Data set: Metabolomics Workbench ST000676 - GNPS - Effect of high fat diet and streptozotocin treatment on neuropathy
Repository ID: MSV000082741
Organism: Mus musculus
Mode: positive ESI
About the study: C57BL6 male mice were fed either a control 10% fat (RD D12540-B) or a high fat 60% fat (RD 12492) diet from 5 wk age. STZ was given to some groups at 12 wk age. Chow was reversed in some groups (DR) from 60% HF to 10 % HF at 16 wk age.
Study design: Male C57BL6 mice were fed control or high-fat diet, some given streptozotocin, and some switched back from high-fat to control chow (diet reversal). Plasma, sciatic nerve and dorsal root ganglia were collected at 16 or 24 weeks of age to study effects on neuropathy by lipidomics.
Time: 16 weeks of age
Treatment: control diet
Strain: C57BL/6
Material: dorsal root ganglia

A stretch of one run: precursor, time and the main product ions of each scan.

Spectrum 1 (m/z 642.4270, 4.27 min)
{"mz": [119.0832, 119.0934, 135.0795, 211.2037, 357.2597, 453.3429, 467.3654, 473.2997, 473.3333, 491.3354, 505.3192, 607.3658, 625.4066, 625.5049, 625.5357], "ab": [78, 73, 35, 97, 400, 30, 62, 69, 236, 613, 32, 47, 999, 119, 79]}

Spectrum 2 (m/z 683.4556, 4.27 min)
{"mz": [59.0608, 88.1123, 133.0621, 237.1658, 413.2716, 441.2000, 442.1907, 481.2006, 532.2802, 546.2633, 641.2620, 642.2739, 666.3495, 683.4609], "ab": [32, 11, 14, 10, 23, 8, 8, 11, 9, 27, 7, 236, 143, 999]}

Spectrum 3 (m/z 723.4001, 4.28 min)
{"mz": [59.0639, 333.1897, 663.2285, 663.2767, 705.3696, 723.4008], "ab": [53, 9, 33, 12, 9, 999]}

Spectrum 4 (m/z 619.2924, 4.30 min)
{"mz": [117.0083, 228.0583, 229.1585, 341.1552, 361.1489, 417.2125, 533.2244, 563.2264, 575.2570, 589.2562, 589.2859, 619.2922], "ab": [27, 10, 17, 6, 16, 11, 56, 31, 8, 12, 147, 999]}

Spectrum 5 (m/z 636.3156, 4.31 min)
{"mz": [563.2449, 589.2842, 619.2935, 636.3176], "ab": [37, 109, 999, 177]}

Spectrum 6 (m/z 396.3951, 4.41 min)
{"mz": [59.0634, 59.0852, 118.0879, 118.1212, 154.0264, 157.0930, 284.1590, 295.2021, 302.1533, 311.2682, 338.3522, 351.3372, 361.3560, 378.1195, 379.3137, 379.3680, 396.3940], "ab": [737, 32, 55, 93, 51, 24, 32, 77, 24, 33, 60, 35, 36, 64, 100, 91, 999]}

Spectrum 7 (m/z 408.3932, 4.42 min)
{"mz": [71.0878, 113.1329, 149.0236, 167.0339, 261.1484, 279.1596, 391.2832], "ab": [32, 34, 999, 152, 37, 111, 744]}

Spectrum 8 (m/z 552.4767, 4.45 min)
{"mz": [88.1179, 89.0624, 89.0744, 133.0684, 133.0874, 203.0987, 214.8893, 283.1740, 341.3496, 353.2026, 385.2790, 476.2273, 494.2159, 494.2363, 517.3391, 517.4758, 535.4575, 535.5055, 552.4824], "ab": [30, 24, 15, 49, 43, 18, 21, 43, 18, 24, 51, 37, 22, 18, 37, 55, 489, 52, 999]}

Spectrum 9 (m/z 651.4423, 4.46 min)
{"mz": [130.0245, 198.0886, 219.1725, 261.1163, 301.1392, 312.3205, 313.3252, 313.3424, 314.1407, 314.3430, 338.3482, 339.3421, 339.3602, 340.3432, 372.3147, 373.3273, 413.2686, 416.2577, 505.3750, 578.3879, 634.4250, 651.4509], "ab": [55, 320, 264, 65, 45, 55, 58, 28, 21, 69, 38, 47, 17, 32, 29, 51, 55, 443, 27, 22, 149, 999]}

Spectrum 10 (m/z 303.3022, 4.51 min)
{"mz": [69.0731, 81.0709, 107.0906, 121.0993, 121.1115, 135.1206, 137.1337, 149.1235, 177.1591, 205.1890, 219.2022, 220.9653, 285.1725, 286.1674], "ab": [91, 49, 397, 362, 121, 764, 385, 401, 292, 78, 608, 570, 740, 999]}

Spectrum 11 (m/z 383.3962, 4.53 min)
{"mz": [161.0938, 301.1436, 383.4011], "ab": [30, 999, 336]}

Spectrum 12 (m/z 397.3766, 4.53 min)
{"mz": [59.0634, 60.0664, 135.1155, 155.0307, 173.0404, 254.2425, 285.1628, 303.2991, 321.3188, 338.3440], "ab": [473, 88, 55, 56, 37, 42, 90, 72, 110, 999]}

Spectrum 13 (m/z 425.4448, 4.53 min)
{"mz": [88.1133, 307.1516, 425.4485], "ab": [999, 35, 412]}

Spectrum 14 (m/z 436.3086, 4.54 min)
{"mz": [71.0872, 113.1325, 149.0231, 167.0331, 217.0497, 261.1430, 374.2702, 376.2906, 377.1295, 391.2853, 394.2952, 419.1711, 419.3153, 436.3132], "ab": [22, 16, 144, 32, 16, 19, 63, 483, 16, 136, 15, 39, 84, 999]}

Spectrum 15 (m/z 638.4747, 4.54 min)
{"mz": [301.1391, 377.0913, 621.3102, 638.4744], "ab": [272, 43, 999, 57]}

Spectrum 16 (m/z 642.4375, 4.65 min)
{"mz": [119.0858, 223.0558, 385.2943, 505.3563, 511.1773, 512.1943, 513.1977, 569.2566, 624.3232, 625.3265, 625.4068, 642.4386], "ab": [106, 32, 44, 119, 78, 119, 112, 100, 92, 999, 403, 385]}

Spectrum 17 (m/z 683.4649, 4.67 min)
{"mz": [510.1883, 511.1895, 566.2509, 567.2532, 621.3105, 622.3109, 623.3152, 683.4551], "ab": [90, 131, 58, 146, 45, 188, 999, 31]}

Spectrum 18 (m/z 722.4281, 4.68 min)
{"mz": [102.1288, 509.1848, 565.2439, 621.3085, 722.4241], "ab": [250, 54, 42, 755, 999]}

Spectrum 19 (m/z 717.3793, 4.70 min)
{"mz": [97.0761, 184.0724, 621.3088, 622.2971, 643.2988, 682.4819, 717.3753], "ab": [257, 54, 37, 27, 20, 14, 999]}

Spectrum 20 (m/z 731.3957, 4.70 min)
{"mz": [111.0538, 111.0927, 184.0714, 621.2935, 621.3173, 643.2888, 731.3967], "ab": [46, 436, 76, 38, 25, 64, 999]}

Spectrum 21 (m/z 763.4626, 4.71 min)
{"mz": [143.1170, 143.1551, 184.0751, 578.5348, 621.2979, 621.3194, 643.2938, 644.2926, 703.2975, 719.3043, 721.3148, 722.2220, 722.2695, 737.3192], "ab": [425, 999, 84, 33, 85, 117, 172, 46, 825, 86, 144, 61, 37, 37]}

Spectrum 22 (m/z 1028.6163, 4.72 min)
{"mz": [509.1863, 565.2492, 621.3091, 638.3349, 1028.6084], "ab": [47, 63, 999, 472, 163]}

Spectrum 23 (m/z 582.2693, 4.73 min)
{"mz": [223.0517, 279.1178, 395.3173, 397.0520, 413.3215, 431.3350, 453.1192, 509.1830, 565.2511, 565.4017, 565.4339, 582.2680], "ab": [38, 61, 39, 43, 174, 115, 85, 172, 999, 136, 58, 115]}

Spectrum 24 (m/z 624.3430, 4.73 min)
{"mz": [223.0495, 224.0554, 225.0584, 271.2039, 272.2072, 273.2118, 280.1153, 281.1179, 336.1782, 337.1821, 338.1832, 435.1611, 436.1638, 454.1271, 455.1282, 456.1260, 510.1871, 511.1893, 512.1894, 566.2388, 567.2573, 568.2539], "ab": [98, 102, 93, 61, 83, 59, 95, 61, 96, 99, 95, 52, 53, 76, 174, 172, 111, 524, 999, 53, 261, 797]}

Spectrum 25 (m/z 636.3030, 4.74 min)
{"mz": [509.1801, 565.2316, 565.2769, 619.2959, 621.3112], "ab": [58, 92, 123, 274, 999]}

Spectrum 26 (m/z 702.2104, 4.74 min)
{"mz": [149.0467, 207.0290, 223.0631, 267.0021, 281.0534, 297.0854, 315.0957, 341.0172, 355.0719, 371.1004, 415.0299, 429.0899, 445.1183, 519.1426, 643.2897, 643.3297, 644.2936, 667.1651, 685.1658, 685.1920, 685.2117, 702.2159], "ab": [16, 28, 85, 62, 71, 57, 20, 113, 330, 350, 18, 216, 233, 33, 252, 20, 398, 100, 32, 22, 23, 999]}

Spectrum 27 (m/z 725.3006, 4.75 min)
{"mz": [624.3157, 643.2896, 684.2375, 725.2971], "ab": [58, 999, 127, 759]}

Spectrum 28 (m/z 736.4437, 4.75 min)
{"mz": [115.0918, 116.0267, 116.1114, 116.1440, 184.0710, 547.4670, 547.5037, 565.2501, 621.3158, 623.3016, 623.3527, 736.4448], "ab": [21, 24, 28, 379, 20, 67, 18, 25, 20, 39, 26, 999]}

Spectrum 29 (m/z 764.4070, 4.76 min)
{"mz": [143.1185, 143.1526, 144.1032, 144.1273, 144.1587, 509.1876, 565.2437, 579.5011, 579.5342, 621.3105, 623.4866, 623.5307, 644.2922, 648.5234, 663.3243, 704.3028, 704.3469, 722.2914, 746.4884, 764.3973], "ab": [103, 235, 66, 84, 86, 80, 112, 65, 81, 999, 32, 39, 135, 46, 334, 227, 55, 35, 56, 189]}

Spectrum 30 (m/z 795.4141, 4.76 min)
{"mz": [175.1192, 337.2729, 735.2329, 735.2645, 795.4258], "ab": [999, 39, 96, 94, 742]}

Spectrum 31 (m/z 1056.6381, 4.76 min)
{"mz": [509.1892, 621.3077, 638.3339, 719.2822, 1056.6392], "ab": [57, 999, 355, 33, 169]}

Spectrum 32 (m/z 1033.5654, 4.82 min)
{"mz": [413.2661, 643.2916, 1033.5691], "ab": [405, 750, 999]}

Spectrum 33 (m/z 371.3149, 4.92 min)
{"mz": [59.0623, 71.0834, 83.0511, 84.0832, 88.1174, 101.0608, 111.0422, 111.0551, 111.1154, 113.1353, 129.0533, 147.0596, 157.0906, 179.0911, 241.1823, 251.0155, 259.1911, 266.9755, 268.2755, 268.9706, 309.0645, 355.0715], "ab": [979, 196, 368, 111, 95, 325, 586, 96, 64, 97, 999, 306, 190, 122, 361, 96, 960, 198, 199, 149, 160, 171]}

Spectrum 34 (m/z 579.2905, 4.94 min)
{"mz": [301.1418, 579.2935], "ab": [999, 255]}

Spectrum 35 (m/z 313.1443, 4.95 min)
{"mz": [91.0553, 98.9792, 121.0385, 149.0234, 205.0874, 239.0695], "ab": [751, 30, 67, 999, 271, 52]}

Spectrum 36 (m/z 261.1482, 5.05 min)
{"mz": [54.9931, 88.1136, 98.9765, 99.9784, 128.9503, 140.0014, 141.0085, 158.0061, 159.0002, 159.0386, 159.9977, 160.0318, 163.1111, 198.9869, 200.0196, 201.0575, 205.1544, 220.0554, 244.1240, 244.1957], "ab": [73, 69, 999, 505, 98, 401, 249, 31, 233, 93, 312, 203, 63, 35, 105, 166, 35, 73, 346, 38]}

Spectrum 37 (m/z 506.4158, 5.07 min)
{"mz": [74.1030, 88.1124, 116.1416, 377.1751, 445.9932, 453.2104, 471.2255, 489.3049, 489.3320, 489.4449, 506.4217], "ab": [28, 547, 60, 40, 17, 46, 58, 81, 106, 27, 999]}

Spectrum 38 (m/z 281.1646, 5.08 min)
{"mz": [121.0297, 123.0352, 149.0232, 150.0260, 151.0281, 206.0877, 207.0924, 281.1641], "ab": [35, 36, 445, 692, 999, 94, 109, 244]}

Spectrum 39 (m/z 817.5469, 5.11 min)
{"mz": [163.1119, 219.1732, 470.2261, 526.2891, 576.2686, 632.3306, 688.3901, 744.4540, 800.4991, 800.5256, 817.5408], "ab": [63, 103, 31, 18, 167, 252, 576, 164, 31, 44, 999]}

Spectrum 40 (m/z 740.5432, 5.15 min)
{"mz": [88.1150, 184.0723, 350.3477, 413.2677, 415.2643, 461.3795, 599.5039, 663.4968, 675.2003, 723.4495, 738.0397, 740.5522], "ab": [59, 14, 26, 28, 14, 15, 50, 18, 18, 28, 9, 999]}

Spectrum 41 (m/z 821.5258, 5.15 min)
{"mz": [339.2845, 385.2735, 413.2721, 804.5352, 804.5673, 821.5270], "ab": [101, 179, 32, 111, 27, 999]}

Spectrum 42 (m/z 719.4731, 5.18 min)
{"mz": [184.0775, 219.1740, 301.1413, 329.1535, 441.2974, 496.2806, 497.2878, 604.5169, 604.5468, 702.4455], "ab": [66, 788, 103, 41, 383, 167, 120, 31, 195, 999]}

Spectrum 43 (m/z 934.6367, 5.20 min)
{"mz": [415.1726, 471.2360, 527.3028, 563.2172, 581.2391, 583.3561, 619.2852, 637.2988, 639.4175, 639.4495, 675.3502, 693.3620, 731.4200, 749.4272, 787.4691, 805.4933, 843.5570, 861.5474, 861.5926, 899.6011, 917.5748, 934.6395], "ab": [29, 33, 85, 21, 33, 19, 33, 74, 9, 12, 54, 102, 70, 178, 13, 59, 15, 27, 6, 11, 9, 999]}

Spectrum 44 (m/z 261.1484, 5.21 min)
{"mz": [54.9873, 98.9771, 99.9787, 140.0010, 140.9985, 158.9993, 178.0924, 205.1310], "ab": [36, 999, 49, 290, 145, 185, 261, 281]}

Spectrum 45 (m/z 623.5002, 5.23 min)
{"mz": [59.0662, 345.2418, 434.1555, 511.2008, 567.2429, 606.3101, 606.3571, 606.4266, 623.4911], "ab": [36, 87, 97, 106, 361, 86, 57, 115, 999]}

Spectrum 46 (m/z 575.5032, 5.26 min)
{"mz": [59.0625, 81.0715, 95.0891, 123.1130, 149.0245, 150.0282, 205.0895, 206.0866, 245.2331, 279.1587, 280.1658, 296.1821, 413.2726, 573.6796, 575.5005], "ab": [9, 12, 9, 6, 94, 23, 55, 31, 9, 89, 104, 6, 9, 8, 999]}

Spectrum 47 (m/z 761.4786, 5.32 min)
{"mz": [184.0752, 185.0742, 219.1748, 520.2040, 575.5055, 576.5095, 632.3298, 688.3915, 688.4373, 744.4372, 744.4764], "ab": [343, 68, 749, 31, 87, 999, 374, 315, 48, 73, 303]}

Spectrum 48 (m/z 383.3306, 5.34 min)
{"mz": [81.0748, 135.1124, 161.0919, 256.9923, 301.1420, 349.3488, 366.3727, 383.3274], "ab": [16, 34, 19, 16, 427, 18, 372, 999]}

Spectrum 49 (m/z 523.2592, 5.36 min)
{"mz": [131.0842, 132.1338, 159.0240, 159.0810, 193.0857, 337.2944, 423.3044, 523.2543], "ab": [88, 22, 65, 387, 125, 47, 106, 999]}

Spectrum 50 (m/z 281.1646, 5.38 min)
{"mz": [121.0271, 149.0237, 150.0263, 151.0274, 205.0801, 206.0876, 207.0886, 281.1606], "ab": [46, 444, 688, 999, 41, 50, 147, 249]}

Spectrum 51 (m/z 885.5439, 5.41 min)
{"mz": [339.2925, 625.5175, 699.5412, 699.5611, 700.5337, 825.4873], "ab": [77, 999, 38, 88, 749, 68]}

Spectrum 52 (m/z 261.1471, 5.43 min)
{"mz": [54.9917, 98.9766, 99.9762, 99.9862, 139.9989, 141.0072, 158.9935, 160.0015, 226.1495, 261.1486], "ab": [46, 999, 184, 369, 545, 109, 310, 78, 277, 99]}

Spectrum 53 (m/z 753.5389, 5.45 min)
{"mz": [101.0689, 101.1042, 101.1177, 132.1364, 694.5223, 753.5417], "ab": [67, 74, 59, 102, 78, 999]}

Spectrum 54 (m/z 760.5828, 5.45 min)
{"mz": [124.9983, 184.0731, 575.5002, 760.5776], "ab": [10, 145, 150, 999]}

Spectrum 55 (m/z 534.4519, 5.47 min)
{"mz": [88.0743, 88.1112, 143.1168, 144.1102, 144.1241, 185.1445, 199.1698, 363.1736, 363.1860, 365.3057, 369.0177, 419.2339, 419.2585, 439.1298, 457.2779, 475.2968, 475.3167, 499.2214, 517.3384, 517.3553, 534.4539], "ab": [21, 463, 27, 27, 21, 31, 24, 82, 22, 33, 22, 47, 35, 112, 73, 104, 25, 51, 108, 113, 999]}

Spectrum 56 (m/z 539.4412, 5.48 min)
{"mz": [59.0658, 88.1113, 149.0955, 251.0942, 252.1139, 252.1276, 261.1029, 261.1122, 282.0653, 301.1338, 306.1894, 481.2758, 495.3162, 497.2838, 522.3826, 522.4072, 522.4794, 537.6989, 539.4359], "ab": [141, 116, 40, 75, 13, 28, 26, 83, 7, 14, 21, 89, 81, 18, 19, 114, 19, 28, 999]}

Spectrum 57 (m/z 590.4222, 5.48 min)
{"mz": [89.0588, 133.0859, 165.0870, 250.1768, 291.2295, 312.3571, 335.2521, 403.2317, 427.2891, 447.2574, 555.4116, 555.4697, 573.3638, 573.4088, 590.4294], "ab": [12, 14, 11, 26, 89, 124, 30, 17, 34, 123, 29, 39, 10, 228, 999]}

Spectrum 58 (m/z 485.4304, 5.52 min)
{"mz": [59.0623, 427.1780, 468.4164, 485.4284], "ab": [189, 25, 6, 999]}

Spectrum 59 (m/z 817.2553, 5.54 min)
{"mz": [59.0660, 163.1100, 179.1053, 184.0729, 219.1766, 220.1780, 233.1956, 460.2078, 470.2141, 526.2892, 564.3199, 627.5345, 632.3352, 688.3906, 688.4042, 744.4639, 757.3764, 782.4997, 798.8871, 800.5068, 800.5527, 817.2617], "ab": [46, 16, 89, 55, 206, 15, 15, 16, 58, 11, 23, 31, 53, 53, 28, 47, 27, 57, 28, 51, 71, 999]}

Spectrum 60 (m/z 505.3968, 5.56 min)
{"mz": [59.0646, 505.3931], "ab": [179, 999]}

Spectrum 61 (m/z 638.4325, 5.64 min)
{"mz": [88.1124, 223.0529, 279.1104, 354.1932, 453.1198, 509.1868, 565.2417, 621.3101, 638.4273], "ab": [136, 21, 26, 22, 45, 141, 98, 643, 999]}

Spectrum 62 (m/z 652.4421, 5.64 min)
{"mz": [60.0833, 100.1181, 102.0926, 102.1292, 301.1402, 551.3214, 617.5390, 635.3597, 652.4435], "ab": [23, 11, 22, 115, 6, 9, 9, 65, 999]}

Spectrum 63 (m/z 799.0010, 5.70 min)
{"mz": [149.0211, 219.1767, 261.1511, 279.1618, 327.3018, 391.2846, 392.2951, 408.3046, 408.4238, 409.3177, 613.5149, 613.5351, 614.5169, 618.5483, 625.5466], "ab": [160, 106, 31, 97, 56, 999, 80, 31, 47, 62, 148, 53, 48, 77, 135]}
